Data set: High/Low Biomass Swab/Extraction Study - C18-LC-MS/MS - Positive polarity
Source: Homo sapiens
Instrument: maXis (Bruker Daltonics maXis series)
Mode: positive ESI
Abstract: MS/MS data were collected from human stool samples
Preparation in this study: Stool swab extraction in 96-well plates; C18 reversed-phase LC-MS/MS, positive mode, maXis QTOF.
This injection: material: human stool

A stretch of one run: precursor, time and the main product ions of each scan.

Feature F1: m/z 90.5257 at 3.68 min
ProductMz	74.979	79.016	88.024
Height	19	46	100

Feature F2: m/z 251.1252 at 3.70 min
ProductMz	91.056	145.021	169.986	186.095	187.038	189.033	189.094	193.001	194.948	212.014	215.112	216.973	219.075	221.048	223.110	248.014	251.127
Height	35	45	34	58	49	53	42	38	48	66	28	42	52	53	59	73	100

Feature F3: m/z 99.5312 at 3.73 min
ProductMz	74.938	78.997	86.007	88.025	97.029
Height	27	29	24	32	100

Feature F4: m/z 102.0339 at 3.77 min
ProductMz	79.018	80.035	84.959	85.033	88.023	88.079	90.082	90.874	91.028	95.031	97.028	100.033
Height	46	13	24	4	100	2	1	4	12	3	23	26

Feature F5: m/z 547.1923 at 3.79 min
ProductMz	111.077	205.226	211.066	220.980	233.076	258.013	272.945	276.121	283.293	317.118	324.923	331.091	336.831	337.106	337.167	338.108	338.157	339.109	339.196	340.791	341.720	349.207	365.134	366.156	367.192	387.106	392.259	398.882	414.086	458.685	476.019	508.243	525.518	526.498	527.000	527.489
Height	6	6	6	6	29	7	6	6	8	8	6	7	8	100	11	31	6	7	6	8	7	7	8	6	8	6	7	6	7	8	7	8	7	7	9	6

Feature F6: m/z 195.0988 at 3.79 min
ProductMz	84.956	105.033	109.027	112.089	133.086	138.070	139.015	141.971	149.132	153.944	153.981	155.145	163.110	170.962	172.069	183.084	195.097
Height	11	28	50	35	34	45	35	33	32	43	53	31	26	39	47	43	100

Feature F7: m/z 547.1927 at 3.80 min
ProductMz	133.973	173.025	186.114	233.077	234.083	256.085	261.105	282.063	309.912	332.064	336.820	337.103	337.924	338.112	352.969	357.231	383.176	389.083	390.894	397.466	404.053	412.182	430.014	431.739	471.501	473.169	489.055	513.153	513.216	515.471	516.117	525.978	526.990	538.929	545.197	545.275
Height	7	7	5	33	8	9	6	7	6	7	7	100	6	17	7	6	7	6	6	7	7	7	6	5	6	10	5	9	8	7	7	6	5	5	5	7

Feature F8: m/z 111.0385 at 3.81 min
ProductMz	79.018	87.004	88.003	88.023	95.053	97.032	97.990	99.011	99.104
Height	41	54	36	100	44	34	53	39	7

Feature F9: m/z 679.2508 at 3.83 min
ProductMz	243.101	248.161	261.117	285.063	296.032	302.810	303.045	320.918	322.208	337.108	338.104	343.804	344.947	360.276	361.930	365.137	366.140	367.129	368.057	378.420	386.097	393.942	416.070	419.056	419.219	421.167	422.123	456.979	462.119	469.125	475.711	506.053	509.202	603.064	651.516	677.306
Height	8	8	8	8	8	8	11	8	8	47	12	11	8	9	10	100	21	8	10	8	8	12	10	10	9	8	9	11	10	14	11	12	8	11	8	8

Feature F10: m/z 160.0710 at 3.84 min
ProductMz	97.103	97.967	98.022	100.086	100.995	104.030	104.047	116.972	118.939	125.099	134.014	141.091	142.841	145.084	146.043	147.044
Height	56	49	100	40	63	55	95	54	31	20	69	54	33	82	65	10

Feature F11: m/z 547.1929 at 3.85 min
ProductMz	87.043	113.962	133.968	143.079	184.024	207.004	233.079	238.117	261.927	302.990	308.175	319.004	337.104	338.108	361.054	379.035	397.018	399.113	407.054	409.036	409.744	419.012	419.240	427.104	442.029	442.894	443.531	453.057	455.744	465.039	470.711	471.963	475.694	491.097	519.954	527.484
Height	6	6	7	6	7	6	32	6	7	7	6	6	100	26	8	7	6	7	7	6	10	6	7	7	6	9	9	7	6	7	6	9	6	7	7	6

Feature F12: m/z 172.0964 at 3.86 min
ProductMz	79.053	87.045	88.012	88.953	91.052	97.951	101.057	109.103	112.028	113.100	114.090	116.985	119.091	122.016	125.986	127.041	128.023	132.003	134.941	134.976	137.095	147.993	148.975	150.013	151.030	153.087	155.107	160.999	162.010	162.081	167.986	172.099
Height	47	37	50	51	45	61	23	64	66	39	98	59	50	30	26	41	64	44	68	50	60	39	38	67	11	35	84	23	35	69	63	100

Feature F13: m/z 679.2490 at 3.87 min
ProductMz	105.039	105.065	149.062	165.096	193.983	247.131	248.086	253.182	297.100	318.014	337.106	338.112	349.894	358.019	365.136	366.143	367.133	407.136	408.826	421.163	435.113	476.939	506.661	511.317	529.962	549.755	551.285	571.807	596.821	597.112	598.065	625.354	636.516	661.751	668.617	670.319
Height	8	6	6	8	6	6	7	7	6	8	58	13	7	8	100	10	12	6	7	6	7	7	6	8	6	12	6	7	6	8	6	6	11	6	6	7

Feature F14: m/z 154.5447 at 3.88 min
ProductMz	92.024	100.987	105.031	110.979	113.962	126.131	131.023	133.984	134.007	138.096	140.056	142.058	144.053
Height	63	46	100	69	59	40	58	23	37	53	54	74	46

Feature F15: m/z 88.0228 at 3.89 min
ProductMz	79.016	86.006	88.024
Height	43	72	100

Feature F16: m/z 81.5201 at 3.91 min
ProductMz	79.018	80.018
Height	84	100

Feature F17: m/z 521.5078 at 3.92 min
ProductMz	105.030	133.088	179.004	184.067	189.047	196.082	211.063	229.074	233.072	267.910	272.000	301.051	326.067	337.108	363.107	378.161	379.035	387.223	398.469	422.997	456.529	457.000	458.212	458.783	463.257	463.770	484.248	498.493	498.602	498.983	503.555	507.171	507.498	513.247	513.779	519.332
Height	38	31	32	43	36	45	36	33	31	31	39	42	40	48	37	39	44	34	43	36	45	39	54	35	38	41	37	100	41	41	39	37	59	35	33	41

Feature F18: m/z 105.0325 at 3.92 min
ProductMz	92.018	95.002	105.031
Height	41	37	100

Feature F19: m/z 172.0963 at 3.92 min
ProductMz	84.958	87.045	101.099	101.898	111.043	114.092	122.016	125.096	126.976	131.928	132.028	137.095	140.056	144.990	145.074	147.174	148.010	149.952	150.016	150.054	151.061	154.974	155.105	157.073	161.082	167.072	169.975
Height	51	52	78	5	38	48	52	48	25	46	50	50	64	30	45	15	15	26	52	69	50	56	100	31	69	49	37

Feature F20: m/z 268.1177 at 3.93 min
ProductMz	80.947	85.101	97.066	109.961	113.138	124.120	139.111	151.071	151.098	169.121	172.061	174.920	177.170	179.105	185.082	186.110	186.999	187.067	191.006	197.004	197.044	198.013	198.966	202.110	210.968	217.999	226.015	237.072	243.103	245.057	251.177	251.199	256.170	263.080	266.127	268.117
Height	23	32	34	23	44	58	44	27	41	30	37	23	42	26	25	38	34	41	24	41	25	33	37	32	38	34	51	28	31	34	24	42	28	31	29	100

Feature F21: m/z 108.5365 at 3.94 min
ProductMz	87.003	88.023	96.009	97.029	97.994	98.014	104.855
Height	72	58	48	100	40	41	26

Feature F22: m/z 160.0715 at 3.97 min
ProductMz	95.088	97.103	97.967	98.971	99.982	103.096	114.039	138.040	141.091	141.959	142.039	142.087	147.049	152.023	160.075
Height	52	28	100	30	57	58	19	35	38	37	34	14	60	18	50

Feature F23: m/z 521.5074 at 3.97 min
ProductMz	128.034	132.074	142.958	163.011	181.048	197.008	247.085	247.929	256.922	256.957	295.185	298.820	303.845	311.942	311.977	314.842	324.056	325.159	336.945	339.926	358.068	365.119	370.162	390.147	408.184	420.042	430.159	442.158	451.488	460.122	462.000	493.113	498.494	499.496	507.503	519.084
Height	24	31	40	50	28	26	31	28	26	41	26	30	29	26	31	32	25	26	37	34	39	31	41	32	26	31	37	27	32	26	36	30	59	43	100	39

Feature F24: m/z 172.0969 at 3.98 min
ProductMz	84.958	87.043	90.903	109.097	112.005	113.094	114.092	115.876	125.986	131.933	132.008	137.049	137.091	143.972	143.996	148.020	149.064	149.941	150.019	151.074	153.050	153.067	153.087	155.109	169.059
Height	44	35	32	41	39	34	100	18	52	30	31	51	31	30	76	38	41	46	72	44	51	38	48	35	41

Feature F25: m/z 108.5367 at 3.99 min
ProductMz	86.004	87.002	97.026	106.033
Height	28	51	100	94

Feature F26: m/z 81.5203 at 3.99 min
ProductMz	78.559	79.017
Height	29	100

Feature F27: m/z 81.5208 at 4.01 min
ProductMz	79.018	79.149	79.317
Height	100	21	14

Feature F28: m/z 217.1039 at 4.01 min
ProductMz	84.961	105.032	128.960	133.065	143.994	156.030	157.080	158.079	159.025	160.989	172.100	179.001	180.003	181.990	188.116	194.937	195.048	196.857	197.010	199.064	201.063	202.974	204.046	204.067	217.104
Height	20	24	10	16	13	19	4	15	9	13	15	19	15	16	10	12	13	7	11	6	12	16	13	10	100

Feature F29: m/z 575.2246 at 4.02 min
ProductMz	105.031	123.077	186.033	186.117	200.064	233.080	240.128	260.138	261.109	262.119	273.070	300.017	337.107	338.108	365.134	366.136	395.174	397.953	415.038	427.081	428.206	438.391	444.083	450.466	453.124	458.008	470.883	493.890	497.227	508.184	513.775	517.997	532.353	546.018	548.213	566.235
Height	11	10	8	13	8	9	12	10	12	11	10	10	52	9	100	11	10	9	11	10	11	11	10	10	9	10	10	9	9	8	10	12	10	11	10	9

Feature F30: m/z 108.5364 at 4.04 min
ProductMz	86.975	97.513	98.383	98.491	98.513	98.738	99.009	108.537
Height	39	57	15	57	100	17	46	59

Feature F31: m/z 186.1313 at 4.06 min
ProductMz	74.938	75.022	84.960	87.026	98.985	99.060	101.059	105.031	109.062	111.083	115.060	117.071	119.978	121.096	127.094	143.091	143.991	144.032	145.104	145.132	146.034	146.106	154.070	162.009	163.046	163.114	164.114	164.145	167.075	172.956	178.991	180.016	181.023	181.125	182.125	186.131
Height	11	8	10	8	9	17	8	13	10	12	9	10	8	9	42	10	19	10	37	12	9	14	11	11	8	100	29	12	9	9	12	16	10	21	15	38

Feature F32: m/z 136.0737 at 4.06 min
ProductMz	74.961	91.056	94.061	126.042	136.072
Height	18	27	23	25	100

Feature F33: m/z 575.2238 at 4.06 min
ProductMz	175.107	233.085	235.089	239.086	260.812	261.110	262.114	296.922	301.962	307.861	311.893	332.083	337.105	337.229	338.105	351.056	365.139	366.145	367.135	385.008	407.292	413.835	420.095	425.032	431.111	434.060	450.133	456.087	461.068	487.570	491.265	503.998	515.065	520.013	520.194	531.304
Height	27	19	16	18	21	37	27	24	18	25	17	16	51	18	35	24	100	39	18	19	18	16	28	18	21	18	18	18	18	18	22	20	16	17	19	18

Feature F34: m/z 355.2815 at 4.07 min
ProductMz	160.989	167.100	171.113	172.095	175.052	178.993	193.037	201.930	233.048	238.086	252.088	252.170	267.053	270.134	281.102	285.064	285.167	291.117	293.142	294.253	295.068	295.092	296.046	303.200	307.188	310.070	312.040	314.061	315.181	327.202	327.911	330.928	333.653	349.084	355.282
Height	37	30	46	35	28	27	26	44	52	29	27	40	27	39	51	49	32	38	41	31	47	41	46	26	36	33	36	38	26	33	35	30	59	41	100

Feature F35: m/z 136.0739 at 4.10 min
ProductMz	82.031	91.013	107.047	116.959	121.011	122.041	124.034	124.055	133.052	136.074
Height	3	14	5	10	13	19	13	17	11	100

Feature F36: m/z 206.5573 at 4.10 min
ProductMz	95.049	105.035	121.959	123.077	125.984	131.091	141.974	143.115	146.043	149.004	150.983	152.001	159.013	160.997	161.025	162.015	179.000	179.023	180.014	181.042	186.981	188.013	189.055	192.096	195.044	195.098	196.091	197.016	204.054
Height	45	100	38	33	55	46	59	53	63	40	45	19	41	82	28	49	51	33	32	35	14	45	51	57	55	45	16	27	68

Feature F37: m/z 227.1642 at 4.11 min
ProductMz	84.962	85.066	105.041	108.084	109.108	114.097	122.102	135.080	136.828	140.002	143.998	145.957	147.028	149.063	153.057	157.999	167.139	179.002	184.985	185.091	185.156	186.014	192.913	202.926	202.982	203.042	206.036	208.928	209.153	211.091	214.148
Height	32	56	42	61	44	53	31	58	38	74	48	55	66	100	39	36	49	34	50	41	56	29	54	38	44	44	54	40	29	53	54

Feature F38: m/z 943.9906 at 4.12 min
ProductMz	176.991	181.098	238.126	295.048	337.102	372.073	406.350	415.677	466.073	526.184	533.828	546.930	566.974	587.773	587.995	619.086	626.285	661.879	665.367	669.132	716.495	730.007	733.745	737.422	737.460	755.948	764.439	771.607	776.530	787.500	809.958	835.632	847.340	883.123	911.123	943.982
Height	35	32	41	35	100	29	42	33	43	36	41	34	37	34	36	28	31	29	30	36	29	36	32	40	29	33	34	36	33	61	34	29	31	39	37	58

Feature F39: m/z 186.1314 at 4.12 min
ProductMz	75.026	84.960	89.049	97.993	98.987	99.060	105.033	109.068	121.063	127.092	128.097	132.040	137.014	141.053	144.003	145.105	145.964	146.029	146.111	153.057	161.972	162.007	163.016	163.114	163.944	164.044	164.119	167.999	169.085	169.976	170.059	171.061	173.069	181.126	183.095	186.134
Height	20	45	24	22	20	19	18	26	19	43	18	27	26	19	20	62	21	35	23	33	23	41	18	100	19	25	33	18	27	27	19	16	20	74	19	49

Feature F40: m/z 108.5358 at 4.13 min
ProductMz	86.030	87.006	95.032	96.015	97.032	97.993
Height	100	81	74	62	57	61
